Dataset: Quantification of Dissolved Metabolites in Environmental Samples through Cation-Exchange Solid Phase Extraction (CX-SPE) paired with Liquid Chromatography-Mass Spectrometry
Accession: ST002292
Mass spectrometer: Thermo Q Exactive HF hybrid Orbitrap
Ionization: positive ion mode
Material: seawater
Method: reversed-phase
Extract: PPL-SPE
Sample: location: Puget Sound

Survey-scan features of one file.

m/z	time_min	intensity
307.857	0.71	2.5e5
209.875	0.71	2.5e5
623.751	0.71	2.4e5
455.792	0.71	2.4e5
211.873	0.71	2.4e5
296.851	0.71	2.2e5
326.833	0.71	2.1e5
472.724	0.71	2.0e5
294.853	0.71	2.0e5
578.041	0.71	1.7e5
439.787	0.71	1.7e5
497.746	0.71	1.5e5
547.101	0.71	1.5e5
434.101	0.71	1.5e5
362.801	0.71	1.4e5
379.830	0.71	1.4e5
605.060	0.71	1.3e5
394.912	0.71	1.3e5
367.893	0.71	1.2e5
338.922	0.71	1.1e5
505.836	0.71	3.4e5
209.052	0.71	3.1e5
334.876	0.71	2.8e5
127.075	0.71	1.9e5
94.019	0.71	1.7e5
437.789	0.71	1.7e5
447.878	0.71	1.6e5
180.894	0.71	1.4e5
285.913	0.71	1.1e5
186.933	0.71	1.1e5
166.916	0.71	1.0e5
200.935	0.71	9.4e4
104.107	0.72	2.5e5
379.150	0.72	1.1e5
210.058	0.72	4.8e5
128.980	0.72	4.4e5
186.036	0.72	2.6e5
130.047	0.72	1.6e5
163.002	0.72	1.1e5
447.110	0.72	9.0e4
